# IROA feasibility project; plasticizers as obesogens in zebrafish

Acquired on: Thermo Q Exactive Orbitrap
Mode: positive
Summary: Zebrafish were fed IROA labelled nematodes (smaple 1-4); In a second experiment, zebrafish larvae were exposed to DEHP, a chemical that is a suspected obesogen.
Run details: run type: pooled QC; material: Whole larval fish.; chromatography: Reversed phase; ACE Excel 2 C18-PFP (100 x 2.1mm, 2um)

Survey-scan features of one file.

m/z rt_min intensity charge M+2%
137.071 0.90 1.4e6 - -
102.055 0.90 8.9e5 - -
355.011 0.90 6.3e5 - -
178.009 0.90 4.8e5 - -
81.520 0.90 3.0e5 - -
118.050 0.90 2.1e5 - -
264.153 0.90 1.5e5 - -
649.094 0.90 1.4e5 - -
277.121 0.90 1.4e5 - -
205.154 0.90 4.1e5 - -
357.007 0.90 3.3e5 1 86
269.124 0.90 1.5e5 - -
180.007 0.90 2.3e5 - -
86.060 0.90 1.8e5 - -
213.123 0.91 1.1e6 1 -
190.119 0.91 5.4e5 - -
207.170 0.91 5.2e5 - -
245.136 0.91 3.7e5 - -
179.008 0.91 2.6e5 - -
117.055 0.91 2.3e5 - -
176.055 0.91 1.6e5 - -
243.144 0.91 4.7e5 - -
81.521 0.91 3.7e5 - -
173.129 0.91 2.3e5 - -
178.090 0.91 2.1e5 - -
231.144 0.91 1.7e5 - -
179.048 0.91 5.9e5 - -
86.071 0.91 2.2e5 - -
251.112 0.91 2.2e5 - -
406.155 0.92 6.8e5 1 -
128.076 0.92 2.3e5 - -
806.119 0.92 1.9e5 - -
806.205 0.92 1.8e5 - -
117.085 0.92 1.4e5 - -
331.044 0.92 9.0e5 - -
136.048 0.92 5.3e5 - -
86.060 0.92 2.4e5 - -
184.060 0.92 1.7e5 - -
70.013 0.92 7.4e5 - -
152.022 0.92 4.5e5 - -
